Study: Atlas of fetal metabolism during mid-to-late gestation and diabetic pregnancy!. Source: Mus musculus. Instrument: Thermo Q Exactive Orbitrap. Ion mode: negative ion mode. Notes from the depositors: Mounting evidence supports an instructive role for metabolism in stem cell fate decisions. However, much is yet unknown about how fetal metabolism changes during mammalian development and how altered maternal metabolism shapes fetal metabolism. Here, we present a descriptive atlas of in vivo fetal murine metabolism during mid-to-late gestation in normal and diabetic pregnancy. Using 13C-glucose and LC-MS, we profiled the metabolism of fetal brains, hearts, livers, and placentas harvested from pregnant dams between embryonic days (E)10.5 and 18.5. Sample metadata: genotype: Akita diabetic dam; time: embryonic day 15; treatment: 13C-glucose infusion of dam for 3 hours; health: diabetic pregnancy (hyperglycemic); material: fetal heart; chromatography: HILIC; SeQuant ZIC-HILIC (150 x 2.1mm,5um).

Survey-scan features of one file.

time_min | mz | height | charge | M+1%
7.11 | 472.1333 | 5.6e4 | - | -
7.11 | 435.1359 | 4.6e4 | - | -
7.11 | 293.0096 | 4.4e4 | - | -
7.11 | 118.0637 | 4.3e4 | - | -
7.11 | 294.0821 | 4.1e4 | - | -
7.11 | 412.1131 | 3.9e4 | - | -
7.16 | 375.1524 | 9.2e4 | - | -
7.16 | 222.0456 | 8.5e4 | - | -
7.16 | 347.0742 | 8.1e4 | - | -
7.16 | 331.0708 | 7.5e4 | - | -
7.16 | 428.1078 | 7.3e4 | - | -
7.16 | 318.1592 | 7.2e4 | - | -
7.16 | 217.0631 | 6.7e4 | - | -
7.16 | 177.0393 | 5.6e4 | - | -
7.16 | 171.0294 | 5.1e4 | - | -
7.16 | 179.0338 | 4.1e4 | - | -
7.16 | 423.1557 | 4.0e4 | - | -
7.16 | 361.0064 | 2.9e4 | - | -
7.22 | 299.1005 | 2.3e5 | - | -
7.22 | 226.0475 | 2.2e5 | - | -
7.22 | 304.1335 | 1.7e5 | - | -
7.22 | 328.1156 | 1.5e5 | - | -
7.22 | 214.9987 | 1.5e5 | - | -
7.22 | 316.1155 | 1.4e5 | - | -
7.22 | 152.9943 | 1.3e5 | - | -
7.22 | 334.1245 | 1.3e5 | - | -
7.22 | 302.1001 | 1.2e5 | - | -
7.22 | 155.0083 | 1.2e5 | - | -
7.22 | 181.9647 | 9.8e4 | - | -
7.22 | 229.0820 | 9.4e4 | - | -
7.22 | 78.9572 | 8.8e4 | - | -
7.22 | 376.1361 | 7.3e4 | - | -
7.22 | 346.1260 | 6.7e4 | - | -
7.22 | 124.9994 | 6.1e4 | - | -
7.22 | 215.0179 | 5.4e4 | - | -
7.22 | 575.1968 | 5.2e4 | - | -
7.22 | 300.0846 | 3.6e4 | - | -
7.22 | 141.0155 | 3.1e4 | - | -
7.22 | 390.1429 | 3.1e4 | - | -
7.27 | 637.1929 | 2.0e5 | - | -
7.27 | 277.0579 | 1.8e5 | - | -
7.27 | 87.0073 | 1.3e5 | - | -
7.27 | 195.0195 | 1.0e5 | - | -
7.27 | 365.1383 | 1.0e5 | - | -
7.27 | 182.9873 | 9.3e4 | - | -
7.27 | 316.1448 | 7.8e4 | - | -
7.27 | 386.1452 | 7.8e4 | - | -
7.27 | 182.0648 | 7.3e4 | - | -
7.27 | 341.1486 | 7.3e4 | - | -
7.27 | 120.0368 | 6.4e4 | - | -
7.27 | 195.0424 | 5.8e4 | - | -
7.27 | 330.0755 | 5.6e4 | - | -
7.27 | 206.0088 | 4.6e4 | - | -
7.27 | 187.0598 | 3.5e4 | - | -
7.27 | 327.0858 | 3.4e4 | - | -
7.27 | 205.0705 | 3.1e4 | - | -
7.27 | 136.0503 | 3.0e4 | - | -
7.27 | 99.0436 | 2.5e4 | - | -
7.27 | 193.1069 | 2.1e4 | - | -
7.32 | 399.1303 | 2.3e5 | - | -
7.32 | 231.0977 | 2.0e5 | - | -
7.32 | 631.1384 | 1.8e5 | - | -
7.32 | 370.1139 | 1.7e5 | 1 | 28
7.32 | 118.0396 | 1.6e5 | - | -
7.32 | 511.1590 | 1.5e5 | - | -
7.32 | 636.1733 | 1.4e5 | - | -
7.32 | 105.0364 | 1.3e5 | - | -
7.32 | 436.1115 | 1.3e5 | - | -
7.32 | 222.0609 | 1.2e5 | - | -
7.32 | 372.1291 | 1.1e5 | - | -
7.32 | 159.0648 | 1.1e5 | - | -
7.32 | 88.0483 | 1.1e5 | - | -
7.32 | 123.0471 | 1.0e5 | - | -
7.32 | 282.0646 | 7.2e4 | - | -
7.32 | 547.1666 | 7.0e4 | - | -
7.32 | 417.1870 | 6.6e4 | - | -
7.32 | 152.0426 | 6.5e4 | - | -
7.32 | 382.0471 | 5.0e4 | - | -
7.32 | 407.0787 | 4.5e4 | - | -
7.32 | 379.1447 | 3.6e4 | - | -
7.32 | 405.1500 | 3.0e4 | - | -
7.32 | 337.0903 | 3.0e4 | - | -
7.32 | 182.9792 | 2.9e4 | - | -
7.32 | 72.9916 | 2.7e4 | - | -
7.37 | 242.0508 | 2.4e5 | - | -
7.37 | 335.0941 | 2.3e5 | - | -
7.37 | 131.0335 | 2.1e5 | - | -
7.37 | 123.9849 | 1.7e5 | - | -
7.37 | 198.0064 | 1.3e5 | - | -
7.37 | 116.9270 | 1.1e5 | - | -
7.37 | 74.0224 | 9.6e4 | - | -
7.37 | 255.0761 | 7.9e4 | - | -
7.37 | 95.0123 | 7.9e4 | - | -
7.37 | 380.0903 | 6.6e4 | - | -
7.37 | 149.0536 | 5.9e4 | - | -
7.37 | 312.0858 | 5.3e4 | - | -
7.37 | 401.0859 | 4.8e4 | - | -
7.37 | 425.1096 | 4.8e4 | - | -
7.37 | 187.0711 | 4.6e4 | - | -
7.37 | 131.0576 | 4.5e4 | - | -
7.37 | 175.0599 | 3.8e4 | - | -
7.42 | 147.0668 | 2.3e5 | - | -
7.42 | 755.1335 | 2.2e5 | - | -
7.42 | 880.1477 | 1.2e5 | 1 | 43
7.42 | 309.0865 | 1.1e5 | - | -
7.42 | 248.9769 | 9.8e4 | - | -
7.42 | 313.1341 | 9.6e4 | - | -
7.42 | 88.0304 | 9.1e4 | - | -
7.42 | 179.9960 | 8.5e4 | - | -
7.42 | 167.0644 | 7.5e4 | - | -
7.42 | 249.0674 | 7.4e4 | - | -
7.42 | 80.9637 | 7.4e4 | - | -
7.42 | 270.0282 | 6.9e4 | - | -
7.42 | 224.0554 | 6.1e4 | - | -
7.42 | 228.0803 | 5.9e4 | - | -
7.42 | 331.1445 | 5.8e4 | - | -
7.42 | 272.0439 | 5.6e4 | - | -
7.42 | 197.9742 | 5.4e4 | - | -
7.42 | 198.0598 | 4.2e4 | - | -
7.42 | 248.0712 | 2.9e4 | - | -
7.42 | 93.0331 | 2.8e4 | - | -
7.48 | 112.0500 | 1.2e5 | - | -
7.48 | 492.1188 | 5.7e4 | - | -
7.48 | 757.1300 | 5.7e4 | - | -
7.48 | 93.9709 | 5.3e4 | - | -
7.48 | 144.0370 | 5.2e4 | - | -
7.48 | 385.1049 | 4.9e4 | - | -
7.48 | 207.9887 | 4.7e4 | - | -
7.48 | 273.0746 | 3.6e4 | - | -
7.48 | 304.0340 | 3.3e4 | - | -
7.48 | 94.9894 | 3.0e4 | - | -
7.53 | 163.9984 | 2.3e5 | - | -
7.53 | 374.0356 | 1.9e5 | - | -
7.53 | 145.0793 | 1.5e5 | - | -
7.53 | 999.1072 | 1.5e5 | - | -
7.53 | 262.0561 | 1.4e5 | 1 | 16
7.53 | 201.0700 | 1.3e5 | - | -
7.53 | 250.0195 | 1.3e5 | - | -
7.53 | 438.1479 | 7.2e4 | - | -
7.53 | 167.9959 | 7.1e4 | - | -
7.53 | 81.9513 | 5.5e4 | - | -
7.53 | 329.1232 | 5.0e4 | - | -
7.53 | 202.0343 | 4.7e4 | - | -
7.53 | 405.0804 | 4.0e4 | - | -
7.58 | 148.0704 | 1.0e5 | - | -
7.58 | 279.0761 | 9.4e4 | - | -
7.58 | 771.0604 | 9.0e4 | - | -
7.58 | 936.5989 | 8.4e4 | 1 | 69
7.58 | 311.1088 | 8.3e4 | - | -
7.58 | 145.0400 | 7.2e4 | - | -
7.58 | 811.5858 | 7.1e4 | 1 | 54
7.58 | 387.0702 | 4.3e4 | - | -
7.58 | 721.0980 | 4.0e4 | - | -
7.58 | 401.0988 | 3.7e4 | - | -
7.58 | 220.1459 | 3.0e4 | - | -
7.58 | 490.1488 | 2.9e4 | - | -
7.58 | 260.0403 | 2.7e4 | - | -
7.64 | 395.0787 | 2.1e5 | 1 | 23
7.64 | 382.1025 | 1.5e5 | - | -
7.64 | 276.0846 | 1.4e5 | - | -
7.64 | 389.1194 | 8.4e4 | - | -
7.64 | 150.0215 | 6.6e4 | - | -
7.64 | 110.0068 | 4.7e4 | - | -
7.64 | 173.0441 | 4.5e4 | - | -
7.64 | 125.0340 | 4.0e4 | - | -
7.64 | 596.0835 | 3.2e4 | - | -
7.64 | 955.6185 | 2.8e4 | - | -
7.69 | 361.0913 | 1.8e5 | - | -
7.69 | 912.1294 | 1.6e5 | 1 | 42
7.69 | 521.0315 | 1.4e5 | - | -
7.69 | 73.5678 | 1.3e5 | - | -
7.69 | 297.9715 | 9.9e4 | - | -
7.69 | 391.1010 | 8.7e4 | - | -
7.69 | 646.0461 | 8.7e4 | - | -
7.69 | 188.1028 | 6.7e4 | - | -
7.69 | 771.1199 | 5.0e4 | - | -
7.69 | 241.0110 | 4.9e4 | - | -
7.69 | 73.5668 | 4.0e4 | - | -
7.69 | 189.0394 | 2.7e4 | - | -
7.69 | 171.0763 | 2.6e4 | - | -
7.74 | 376.1001 | 1.7e5 | 1 | 21
7.74 | 196.0274 | 1.2e5 | - | -
7.74 | 466.1216 | 1.2e5 | - | -
7.74 | 113.0341 | 1.1e5 | - | -
7.74 | 195.0412 | 7.1e4 | - | -
7.74 | 121.0394 | 6.0e4 | - | -
7.74 | 396.0175 | 5.5e4 | - | -
7.74 | 286.9771 | 5.2e4 | - | -
7.74 | 343.0806 | 5.0e4 | - | -
7.74 | 167.0424 | 4.9e4 | - | -
7.74 | 242.0967 | 4.4e4 | - | -
7.74 | 585.1231 | 3.7e4 | - | -
7.74 | 86.0233 | 2.0e4 | - | -
7.79 | 266.0874 | 1.7e5 | - | -
7.79 | 471.1034 | 1.7e5 | - | -
7.79 | 399.0938 | 1.3e5 | - | -
7.79 | 569.1848 | 1.2e5 | - | -
7.79 | 341.1078 | 1.2e5 | - | -
7.79 | 786.1166 | 1.1e5 | - | -
7.79 | 418.1124 | 9.5e4 | - | -
7.79 | 116.0338 | 7.7e4 | - | -
7.79 | 321.1295 | 6.6e4 | - | -
7.79 | 292.0580 | 6.3e4 | - | -
7.79 | 272.9992 | 4.9e4 | - | -
7.79 | 441.1040 | 3.2e4 | - | -
7.79 | 474.1081 | 2.6e4 | - | -
7.79 | 259.0565 | 2.5e4 | - | -
7.79 | 272.1078 | 2.3e4 | - | -
7.85 | 264.1083 | 2.0e5 | 1 | 12
7.85 | 444.1707 | 2.0e5 | 1 | 20
7.85 | 417.0937 | 1.9e5 | - | -
7.85 | 536.0878 | 1.6e5 | - | -
7.85 | 431.0897 | 1.6e5 | - | -
7.85 | 377.0006 | 1.0e5 | - | -
7.85 | 391.1086 | 8.4e4 | - | -
7.85 | 414.0841 | 5.1e4 | - | -
7.85 | 221.0760 | 4.6e4 | - | -
7.85 | 94.9905 | 3.1e4 | - | -
7.85 | 341.0715 | 2.6e4 | - | -
7.90 | 433.0553 | 2.3e5 | 1 | 15
7.90 | 482.1169 | 1.4e5 | - | -
7.90 | 698.1402 | 1.4e5 | - | -
7.90 | 149.0539 | 1.2e5 | - | -
7.90 | 580.1672 | 7.4e4 | - | -
7.90 | 339.0619 | 6.5e4 | - | -
7.90 | 523.1432 | 5.5e4 | - | -
7.90 | 387.0772 | 5.0e4 | - | -
7.90 | 460.0242 | 4.5e4 | - | -
7.90 | 553.1533 | 4.3e4 | - | -
7.90 | 594.1806 | 3.4e4 | - | -
7.90 | 326.1081 | 3.1e4 | - | -
7.95 | 308.0413 | 2.0e5 | - | -
7.95 | 595.1078 | 1.9e5 | 1 | 24
7.95 | 593.1420 | 1.8e5 | - | -
7.95 | 594.1399 | 1.6e5 | 1 | 24
7.95 | 130.9995 | 1.1e5 | - | -
7.95 | 271.0598 | 1.1e5 | - | -
7.95 | 293.0417 | 1.0e5 | - | -
7.95 | 324.0929 | 8.5e4 | - | -
7.95 | 497.1467 | 8.3e4 | - | -
7.95 | 628.1746 | 7.5e4 | - | -
7.95 | 390.0330 | 6.2e4 | - | -
7.95 | 281.0446 | 4.0e4 | - | -
7.95 | 468.0097 | 3.8e4 | - | -
7.95 | 184.9325 | 3.6e4 | - | -
7.95 | 150.0558 | 3.6e4 | - | -
8.00 | 78.9575 | 2.1e5 | - | -
8.00 | 144.0049 | 1.7e5 | - | -
8.00 | 302.0540 | 1.6e5 | - | -
8.00 | 71.5149 | 1.2e5 | - | -
8.00 | 576.1375 | 1.0e5 | - | -
8.00 | 290.0618 | 1.0e5 | - | -
8.00 | 304.0780 | 9.9e4 | - | -
8.00 | 595.1646 | 9.9e4 | - | -
8.00 | 130.0401 | 8.5e4 | - | -
8.00 | 145.0492 | 8.4e4 | - | -
8.00 | 364.0369 | 8.4e4 | - | -
8.00 | 145.9966 | 8.0e4 | - | -
8.00 | 193.0343 | 6.4e4 | - | -
8.00 | 601.1280 | 5.1e4 | - | -
8.00 | 308.0715 | 4.7e4 | - | -
8.00 | 611.1597 | 4.5e4 | - | -
8.00 | 523.0963 | 4.2e4 | - | -
8.00 | 152.5333 | 4.2e4 | - | -
8.00 | 297.0389 | 3.1e4 | - | -
8.00 | 454.1254 | 2.8e4 | - | -
8.00 | 313.0339 | 2.2e4 | - | -
8.05 | 756.1915 | 2.0e5 | 1 | 41
8.05 | 455.0941 | 1.9e5 | 1 | 28
8.05 | 204.0501 | 1.5e5 | - | -
8.05 | 307.0718 | 1.5e5 | - | -
8.05 | 501.1146 | 1.4e5 | 1 | 19
8.05 | 291.0828 | 1.4e5 | - | -
8.05 | 146.0567 | 1.1e5 | - | -
8.05 | 292.0662 | 1.1e5 | - | -
8.05 | 146.0348 | 9.5e4 | - | -
8.05 | 286.1238 | 9.3e4 | - | -
8.05 | 285.9907 | 7.6e4 | - | -
8.05 | 684.1793 | 7.0e4 | - | -
8.05 | 939.2572 | 6.6e4 | - | -
8.05 | 278.0511 | 5.8e4 | - | -
8.05 | 136.0059 | 5.8e4 | - | -
8.05 | 762.2119 | 5.5e4 | - | -
8.05 | 472.1349 | 5.4e4 | - | -
8.05 | 292.0262 | 5.2e4 | - | -
8.05 | 778.1730 | 5.2e4 | - | -
8.05 | 383.0828 | 3.7e4 | - | -
8.05 | 335.0743 | 3.4e4 | - | -
8.05 | 268.0123 | 3.2e4 | - | -
8.05 | 312.0554 | 3.1e4 | - | -
8.05 | 237.0905 | 2.9e4 | - | -
8.05 | 243.0614 | 2.8e4 | - | -
8.05 | 137.9852 | 2.5e4 | - | -
8.05 | 297.0812 | 2.5e4 | - | -
8.05 | 320.0101 | 2.4e4 | - | -
8.10 | 175.0235 | 1.9e5 | - | -
8.10 | 146.0194 | 1.8e5 | - | -
8.10 | 74.0233 | 1.7e5 | - | -
8.10 | 475.1447 | 1.7e5 | - | -
8.10 | 397.1132 | 1.1e5 | - | -
8.10 | 652.1901 | 1.1e5 | - | -
8.10 | 799.2436 | 9.8e4 | 1 | 44
8.10 | 152.0006 | 9.4e4 | - | -
8.10 | 638.1596 | 9.2e4 | 1 | 52
8.10 | 361.1005 | 8.8e4 | - | -
8.10 | 285.9938 | 8.5e4 | - | -
8.10 | 294.1011 | 7.9e4 | - | -
8.10 | 96.9790 | 7.5e4 | - | -
8.10 | 146.0296 | 7.1e4 | - | -
8.10 | 441.0991 | 7.1e4 | - | -
8.10 | 329.0293 | 6.9e4 | - | -
8.10 | 423.0288 | 6.8e4 | - | -
8.10 | 286.0854 | 5.4e4 | - | -
8.10 | 250.0923 | 5.4e4 | - | -
8.10 | 244.0702 | 4.8e4 | - | -
8.10 | 295.1044 | 4.5e4 | - | -
8.10 | 146.0167 | 3.8e4 | - | -
8.10 | 244.0213 | 3.5e4 | - | -
8.10 | 156.0654 | 3.1e4 | - | -
8.10 | 331.0450 | 2.9e4 | - | -
8.10 | 249.1488 | 2.5e4 | - | -
8.15 | 103.0579 | 2.4e5 | - | -
8.15 | 293.0983 | 2.3e5 | - | -
8.15 | 225.0636 | 2.0e5 | - | -
8.15 | 200.0681 | 1.4e5 | - | -
8.15 | 168.0417 | 1.3e5 | - | -
8.15 | 258.0379 | 1.1e5 | - | -
8.15 | 135.0381 | 9.9e4 | - | -
8.15 | 95.9603 | 9.2e4 | - | -
8.15 | 427.1234 | 8.4e4 | - | -
8.15 | 200.0552 | 8.1e4 | - | -
8.15 | 285.9321 | 7.2e4 | - | -
8.15 | 104.0613 | 6.8e4 | - | -
8.15 | 300.0387 | 5.0e4 | - | -
8.15 | 98.9723 | 4.7e4 | - | -
8.15 | 182.8966 | 4.4e4 | - | -
8.15 | 226.0476 | 3.7e4 | - | -
8.15 | 252.0173 | 2.8e4 | - | -
8.15 | 154.0259 | 2.8e4 | - | -
8.15 | 331.0540 | 2.7e4 | - | -
8.15 | 308.0617 | 2.6e4 | - | -
8.21 | 145.9978 | 2.4e5 | - | -
8.21 | 476.1635 | 1.8e5 | 1 | 41
8.21 | 146.0684 | 1.4e5 | - | -
8.21 | 659.2292 | 1.4e5 | 1 | 42
8.21 | 131.0811 | 1.4e5 | - | -
8.21 | 146.0926 | 1.2e5 | - | -
8.21 | 182.9364 | 1.1e5 | - | -
8.21 | 228.0633 | 9.8e4 | - | -
8.21 | 357.1328 | 9.6e4 | - | -
8.21 | 280.0347 | 9.6e4 | - | -
8.21 | 174.1023 | 8.6e4 | - | -
8.21 | 498.1461 | 8.3e4 | 1 | 32
8.21 | 96.9575 | 7.5e4 | - | -
8.21 | 244.0167 | 6.7e4 | - | -
8.21 | 213.0158 | 6.4e4 | - | -
8.21 | 247.0925 | 5.3e4 | - | -
8.21 | 144.0653 | 4.9e4 | - | -
8.21 | 397.1284 | 4.7e4 | - | -
8.21 | 365.1232 | 4.7e4 | - | -
8.21 | 96.9712 | 4.0e4 | - | -
8.21 | 184.0004 | 3.3e4 | - | -
8.21 | 132.0059 | 3.3e4 | - | -
8.21 | 488.1602 | 3.3e4 | - | -
8.21 | 500.1519 | 2.9e4 | - | -
8.21 | 388.0636 | 2.4e4 | - | -
8.21 | 644.1756 | 2.2e4 | - | -
8.21 | 94.9689 | 2.1e4 | - | -
8.26 | 132.0232 | 1.9e5 | - | -
8.26 | 174.0706 | 1.2e5 | - | -
8.26 | 351.0925 | 9.5e4 | - | -
8.26 | 174.0611 | 9.5e4 | - | -
8.26 | 174.0294 | 8.8e4 | - | -
8.26 | 645.2137 | 7.9e4 | - | -
8.26 | 174.0101 | 7.6e4 | - | -
8.26 | 343.0898 | 7.4e4 | - | -
8.26 | 272.0882 | 6.6e4 | - | -
8.26 | 279.0824 | 5.9e4 | - | -
8.26 | 202.0022 | 5.7e4 | - | -
8.26 | 132.0213 | 5.7e4 | - | -
8.26 | 177.0393 | 5.2e4 | - | -
8.26 | 132.0703 | 5.1e4 | - | -
8.26 | 294.0507 | 4.4e4 | - | -
8.26 | 244.1017 | 4.2e4 | - | -
8.26 | 117.0542 | 2.3e4 | - | -
8.26 | 102.0627 | 2.2e4 | - | -
8.26 | 337.0620 | 2.2e4 | - | -
8.31 | 334.1246 | 1.9e5 | - | -
8.31 | 156.0287 | 1.7e5 | - | -
8.31 | 175.0365 | 1.5e5 | - | -
8.31 | 132.0329 | 1.2e5 | - | -
8.31 | 267.0716 | 1.2e5 | - | -
8.31 | 462.1480 | 1.0e5 | 1 | 34
8.31 | 133.0258 | 1.0e5 | - | -
8.31 | 132.0355 | 9.5e4 | - | -
8.31 | 357.1058 | 9.0e4 | - | -
8.31 | 132.0681 | 7.6e4 | - | -
8.31 | 343.0750 | 6.8e4 | - | -
8.31 | 132.0186 | 5.9e4 | - | -
8.31 | 484.1304 | 5.2e4 | - | -
